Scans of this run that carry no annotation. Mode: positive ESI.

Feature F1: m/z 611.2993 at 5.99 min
141.0531:17 144.0831:18 165.0531:16 167.0683:16 179.0697:41 182.0816:42 193.0852:100 211.0977:76 222.1122:29 240.1235:58 254.1382:31 268.1529:15 272.1469:20 611.2977:25

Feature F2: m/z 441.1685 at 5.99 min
109.0652:15 137.0616:25 165.0550:100 180.0667:11 197.0811:17 245.1022:9 285.1026:12 289.0623:39 290.1078:9 321.0831:9 331.1042:9 341.0918:11 373.1190:11 391.1281:12

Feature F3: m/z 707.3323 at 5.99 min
164.0725:32 196.0984:7 235.1071:30 261.0846:10 262.0730:15 279.0978:100 280.0879:27 281.1016:6 284.1143:9 293.1109:7 294.0968:10 308.1151:8 312.1074:37 313.1115:9

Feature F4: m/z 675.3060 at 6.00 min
166.0854:24 178.0871:38 235.1066:25 249.1206:38 252.0878:50 272.1469:26 279.1002:27 281.1163:27 292.1662:36 293.1136:61 336.1534:36 353.1835:100 443.1772:28 515.2351:53

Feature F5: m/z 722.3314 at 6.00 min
130.0504:11 164.0716:36 165.0714:8 237.0958:7 250.1106:9 263.1287:7 293.1044:9 294.0963:100 295.0995:14 296.1046:8 298.0917:13 307.1469:9 308.1103:10 351.1569:12

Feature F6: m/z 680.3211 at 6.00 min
164.0776:10 190.0865:18 191.0883:7 222.0761:21 252.0869:100 253.0880:13 254.1023:41 255.1076:7 280.1199:6 309.1422:8 353.1882:25 354.1979:9 443.1755:14 515.2360:11

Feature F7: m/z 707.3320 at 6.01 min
164.0704:49 182.0811:14 196.0959:16 235.1076:44 249.1232:14 262.0718:15 279.0978:68 280.0813:100 281.0860:15 294.0993:20 308.1092:16 311.1233:26 312.1079:58 337.1407:15

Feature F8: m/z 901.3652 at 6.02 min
162.0987:15 209.0687:18 211.0892:16 240.1184:26 307.0782:15 359.1022:28 377.1117:27 378.1114:15 391.1236:30 409.1398:100 410.1400:25 707.2756:19 739.3067:21 740.3116:25

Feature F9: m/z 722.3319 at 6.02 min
130.0484:20 164.0711:41 165.0718:7 166.0862:8 192.1045:10 245.0975:7 293.1186:15 294.0972:100 295.0999:16 298.1375:7 307.1453:9 308.1129:16 326.1214:9 351.1585:10

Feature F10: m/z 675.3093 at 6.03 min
164.0712:51 166.0876:27 178.0840:29 235.1091:27 252.0891:47 276.0846:28 279.0977:54 281.1159:35 292.1662:100 293.1090:80 294.0957:32 336.1568:34 353.1784:30 515.2386:37

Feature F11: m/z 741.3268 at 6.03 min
165.0561:9 179.0705:30 180.1027:51 181.1052:10 208.0971:51 212.1278:9 222.1123:16 240.1233:100 241.1270:14 312.1071:48 313.1118:8 322.1418:10 340.1519:9 402.1759:9

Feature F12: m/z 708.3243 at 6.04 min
164.0710:54 178.0847:18 190.0885:12 196.0994:16 235.1097:34 279.0963:62 280.0811:100 280.1248:13 281.0859:14 284.1137:17 294.0984:26 311.1221:31 312.1080:31 336.1564:14

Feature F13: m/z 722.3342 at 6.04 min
164.0714:29 166.0887:7 170.0984:7 178.0849:8 294.0963:100 295.0995:22 296.1080:12 298.0912:10 298.1301:6 308.1118:10 322.1273:6 326.1251:11 351.1564:10 722.3301:6

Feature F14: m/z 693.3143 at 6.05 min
166.0880:24 170.0935:26 178.0835:38 222.0766:25 223.1103:23 240.1189:29 249.1236:27 293.1111:54 294.0966:46 298.0931:49 336.1575:100 351.1598:26 352.1508:29 381.1776:24

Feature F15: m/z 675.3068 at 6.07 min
164.0695:21 178.0844:20 223.1049:30 237.1221:15 249.1219:50 252.0879:24 272.1475:26 276.0822:21 279.0987:76 281.1122:20 292.1636:74 293.1130:100 294.1073:16 336.1517:32

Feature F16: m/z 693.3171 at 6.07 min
163.0394:27 164.0691:30 178.0856:36 204.0646:40 222.0739:40 266.1024:100 277.0855:26 279.0956:27 292.1635:42 293.1138:76 297.1039:26 334.1325:35 336.1527:89 337.1517:32

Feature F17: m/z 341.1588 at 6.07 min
144.0812:33 156.0811:20 170.0983:23 221.1060:26 235.1235:23 247.1199:32 249.1372:19 250.1464:24 259.1198:29 273.1384:100 274.1477:50 275.1497:24 325.1435:20 331.1485:24

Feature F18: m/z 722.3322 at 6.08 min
164.0707:44 165.0758:6 196.0946:4 250.1113:4 254.0981:4 294.0958:100 295.1007:20 296.1081:7 298.1261:6 308.1127:6 309.1151:4 326.1229:7 351.1514:6 722.3344:4

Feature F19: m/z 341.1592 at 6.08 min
144.0801:65 169.0760:22 219.0983:26 235.1185:29 247.1219:35 249.1072:21 249.1373:21 250.1462:23 257.1063:23 259.1199:24 271.1233:28 273.1377:100 274.1448:84 315.1021:22

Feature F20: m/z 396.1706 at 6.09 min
139.0419:9 144.0813:100 145.0853:15 154.0658:10 180.0694:10 195.0672:11 209.0663:9 217.0860:8 233.0730:9 261.0656:9 323.0873:10 372.1359:11 386.1595:10 394.1421:9

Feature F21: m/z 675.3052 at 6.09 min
164.0707:33 178.0867:43 221.0913:29 223.1098:25 235.1010:25 240.1233:24 249.1245:41 252.0876:28 272.1476:24 279.0980:55 281.1147:32 292.1674:33 293.1140:100 336.1548:48

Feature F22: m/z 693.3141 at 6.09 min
163.0383:36 222.0795:34 249.1244:31 266.1018:66 280.0851:24 292.1602:50 293.1130:100 294.0978:49 297.1053:28 308.1186:37 325.0920:32 336.1527:94 337.1594:25 352.1541:38

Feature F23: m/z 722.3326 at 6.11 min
131.0330:5 164.0702:32 165.0751:8 178.0848:4 252.1192:4 294.0966:100 295.0987:12 296.1065:5 298.1261:9 307.1580:4 308.1123:15 326.1241:7 351.1554:9 421.2197:4

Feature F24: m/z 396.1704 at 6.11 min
129.0726:14 143.0713:33 144.0825:100 145.0820:25 145.1073:19 155.0737:14 197.0704:14 226.0758:21 249.9822:15 261.1075:15 261.1364:15 295.1224:20 307.1129:14 372.1402:14

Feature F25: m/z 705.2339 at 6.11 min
135.0446:82 279.0964:23 280.0822:39 281.0928:16 289.0617:17 289.0943:16 293.1137:26 294.0965:19 359.1020:34 377.1116:35 391.1288:100 392.1270:35 409.1384:82 410.1449:34

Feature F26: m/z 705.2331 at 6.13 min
135.0443:79 279.0947:35 280.0819:45 289.0972:22 293.1125:18 321.0852:18 359.1013:34 363.1342:22 377.1112:49 378.1146:21 391.1287:75 392.1285:28 409.1385:100 410.1417:33

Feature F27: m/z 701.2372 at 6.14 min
131.0488:35 135.0428:53 165.0546:24 289.0592:34 313.0974:17 331.1091:17 341.0940:15 359.1012:42 363.1342:32 377.1100:100 391.1279:84 392.1310:31 409.1370:96 410.1452:20

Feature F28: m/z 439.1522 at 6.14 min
165.0534:94 180.0690:52 181.0720:30 207.0961:24 226.0721:28 257.1078:24 261.0633:28 263.0821:33 277.0954:25 289.0609:100 290.0644:40 321.0862:28 389.1102:64 421.1366:45

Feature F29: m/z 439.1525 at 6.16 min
165.0556:44 180.0686:21 181.0743:26 197.0814:21 233.0736:21 259.0883:21 263.0820:21 289.0600:100 290.0620:53 319.1069:21 321.0849:28 361.1187:25 389.1159:25 421.1377:22

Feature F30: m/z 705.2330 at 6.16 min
135.0450:42 164.0719:38 235.1054:39 279.0979:71 280.0795:100 281.1096:22 294.0966:20 307.1456:23 312.1118:39 336.1556:22 337.1385:25 377.1125:26 391.1274:33 409.1349:27

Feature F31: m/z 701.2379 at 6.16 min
131.0502:37 135.0422:21 144.0795:52 165.0570:25 266.0998:28 289.0658:31 289.0920:20 359.0984:27 363.1412:27 377.1122:29 391.1294:61 392.1699:20 409.1389:100 410.1404:38

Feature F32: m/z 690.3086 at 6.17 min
164.0713:19 166.0839:21 178.0883:24 221.1267:16 222.0777:20 266.1043:40 292.1675:26 293.1125:100 294.0955:41 296.1133:23 297.1086:23 308.1110:35 336.1552:57 381.1800:18

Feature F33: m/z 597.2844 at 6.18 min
141.0549:38 165.0539:31 179.0711:64 180.1021:25 208.0958:94 211.0962:70 222.1137:29 226.1072:27 229.1095:33 240.1232:100 241.1275:22 258.1335:22 340.1515:23 597.2756:30

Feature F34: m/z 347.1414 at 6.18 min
144.0793:16 234.1137:44 244.0989:24 249.1382:100 250.1434:21 258.1128:20 259.1221:60 260.1263:17 271.1202:16 273.0976:12 287.1203:32 289.1319:32 317.1267:12 347.1365:61

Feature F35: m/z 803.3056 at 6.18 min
144.0809:84 145.0855:17 171.0951:17 224.0684:15 249.1440:13 318.1261:18 321.1801:21 326.1208:14 349.1529:23 499.1897:19 511.1807:47 673.2331:54 674.2448:29 803.3046:100

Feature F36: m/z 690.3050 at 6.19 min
166.0858:25 178.0882:46 208.0987:32 223.1434:31 240.1241:30 266.1047:69 292.1619:35 293.1132:85 294.0950:59 297.1115:30 307.1665:32 308.1123:44 336.1567:100 351.1539:42

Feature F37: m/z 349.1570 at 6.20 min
144.0815:9 219.0939:6 220.0972:5 221.1036:3 233.1064:3 234.1159:24 235.1184:5 247.1220:10 249.1392:100 250.1408:17 261.1394:5 289.1336:7 317.1299:4 347.1393:3

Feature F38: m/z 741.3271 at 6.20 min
165.0561:7 179.0696:30 180.1025:54 181.1054:6 208.0977:45 209.0991:12 212.1283:8 222.1132:21 240.1240:100 241.1247:17 312.1090:7 312.1421:8 322.1416:8 402.1732:7

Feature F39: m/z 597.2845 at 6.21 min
109.0659:13 140.0708:14 141.0557:16 165.0564:16 179.0711:49 208.0973:82 209.1001:16 211.0976:39 222.1121:28 226.1074:21 229.1085:15 240.1237:100 241.1286:25 340.1530:15

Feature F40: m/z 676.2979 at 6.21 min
165.0549:26 235.1075:33 279.0980:48 289.0619:26 292.1640:25 294.0965:55 336.1558:26 359.1011:36 363.1383:28 377.1111:66 391.1288:100 392.1330:25 409.1391:88 410.1434:24

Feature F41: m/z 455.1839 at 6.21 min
165.0564:63 180.0684:46 182.0835:31 226.0753:35 269.1071:26 273.1132:26 285.1036:55 289.1014:27 297.1010:37 313.0915:46 373.1172:42 391.1298:46 405.1413:100 424.1517:29

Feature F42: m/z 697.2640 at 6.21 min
178.0844:40 222.0756:100 249.1278:24 266.1016:85 268.1176:32 280.1171:26 294.0980:66 295.1022:26 337.1406:33 361.0749:24 377.1103:30 391.1260:45 409.1343:59 410.1429:24

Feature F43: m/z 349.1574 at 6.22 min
144.0808:7 219.0935:4 233.1064:2 234.1149:19 235.1164:4 247.1232:7 248.1305:3 249.1394:100 250.1417:15 259.1221:3 261.1381:5 289.1324:8 317.1269:4 349.1542:3

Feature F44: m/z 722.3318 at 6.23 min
130.0519:4 164.0710:36 166.0849:4 196.0957:5 254.1007:5 294.0976:100 295.0998:15 296.1087:7 298.1260:4 308.1106:10 326.1248:24 327.1269:5 351.1566:10 352.1632:4

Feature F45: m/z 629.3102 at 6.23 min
133.0652:18 141.0560:17 151.0746:18 155.0725:15 165.0546:16 167.0725:17 179.0699:57 197.0778:17 208.0967:23 211.0954:29 229.1069:62 240.1253:39 243.1223:100 244.1258:18

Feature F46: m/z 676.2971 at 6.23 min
164.0720:48 208.0965:31 235.1085:37 279.0983:100 280.0824:47 292.1658:47 293.1116:51 294.0978:69 336.1513:23 337.1385:26 359.1013:24 377.1112:35 391.1294:58 409.1407:50

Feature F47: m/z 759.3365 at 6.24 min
145.0850:20 165.0540:21 180.1037:55 208.0975:56 209.0949:18 211.0987:34 222.1117:26 226.1179:34 240.1231:100 241.1279:24 258.1331:33 340.1550:22 548.2351:17 743.1945:17

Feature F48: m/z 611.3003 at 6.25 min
139.0402:18 141.0548:36 151.0755:22 161.0576:14 165.0545:26 179.0705:100 193.0853:15 208.0976:31 211.0970:91 222.1134:36 240.1232:57 254.1390:31 272.1495:60 611.2959:20

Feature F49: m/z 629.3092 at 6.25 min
141.0562:44 151.0771:27 165.0549:24 167.0721:20 179.0700:89 208.0949:35 211.0957:56 222.1130:27 229.1076:86 240.1251:50 243.1227:100 254.1387:18 258.1319:27 629.3048:31

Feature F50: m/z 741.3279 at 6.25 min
163.0774:11 179.0712:36 180.1020:59 208.0962:36 209.0988:9 212.1269:9 222.1140:21 240.1212:100 241.1261:18 308.1220:9 312.1422:15 313.1423:9 340.1537:17 402.1665:15

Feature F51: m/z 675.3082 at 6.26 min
164.0716:85 178.0857:53 235.1094:53 236.0945:31 240.1223:51 249.1223:23 272.1461:28 276.0910:25 279.0989:92 280.0841:100 293.1144:61 294.0992:73 336.1555:26 337.1384:29

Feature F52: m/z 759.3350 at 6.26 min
179.0674:45 180.1029:72 197.0818:43 208.0975:99 212.1312:24 222.1102:35 240.1230:100 241.1235:22 261.0770:22 340.1551:21 352.1625:30 402.1721:32 551.1482:22 744.2037:23

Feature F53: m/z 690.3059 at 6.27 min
164.0708:47 166.0877:26 178.0850:38 223.1431:14 279.0938:16 293.1144:18 294.0968:100 296.1110:30 307.1622:17 308.1121:78 309.1126:18 337.1364:15 351.1534:47 352.1533:14

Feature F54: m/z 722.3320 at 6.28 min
164.0701:47 166.0869:10 178.0864:14 196.0949:22 294.0963:100 295.0993:26 296.1088:16 297.1171:8 307.1527:7 308.1133:28 326.1230:68 327.1283:8 351.1565:28 352.1542:8

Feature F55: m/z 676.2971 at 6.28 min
164.0701:58 178.0871:32 208.0966:35 235.1088:42 240.1220:24 262.0687:43 272.1495:28 279.0978:100 280.0875:29 292.1662:25 293.1139:46 294.0992:78 295.0977:22 337.1393:28

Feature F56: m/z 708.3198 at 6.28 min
178.0856:67 196.0960:28 249.1228:36 279.0944:42 280.0818:62 293.1115:67 294.0986:34 307.1648:29 308.1112:100 312.1068:26 326.1240:30 336.1579:65 351.1553:71 352.1570:42

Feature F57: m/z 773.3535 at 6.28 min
179.0707:50 180.1026:33 181.0901:15 197.0830:19 208.0990:38 211.0947:29 212.0999:12 222.1116:28 223.1135:13 240.1231:84 241.1300:12 254.1398:100 255.1418:19 272.1496:26

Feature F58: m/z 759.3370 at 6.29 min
179.0686:13 180.1027:72 208.0959:60 240.1230:100 258.1385:17 307.0705:24 329.0932:13 340.1492:19 358.1649:26 370.1638:14 551.1495:22 552.1625:17 743.2124:25 759.3406:18

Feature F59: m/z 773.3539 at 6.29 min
147.0444:13 179.0718:54 180.1029:52 181.0854:21 194.1167:13 208.0954:39 211.0950:39 222.1129:43 240.1225:85 241.1264:28 254.1384:100 255.1453:24 272.1508:20 340.1498:12

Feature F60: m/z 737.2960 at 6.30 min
149.0972:16 165.0550:30 179.0714:18 180.1024:37 208.0985:35 240.1233:39 289.0581:19 359.1022:38 373.1179:16 377.1115:57 391.1284:100 392.1332:30 409.1395:98 410.1432:28

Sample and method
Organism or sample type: Psychotria acuminata
Acquired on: impact
Preparation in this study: Plant extracts analysed at 10x, 20x or 100x dilution by LC-MS/MS on a Bruker impact QTOF.
Dose: 100x dilution
Material: plant extract
Title: Psychotria Plant Extracts
Accession: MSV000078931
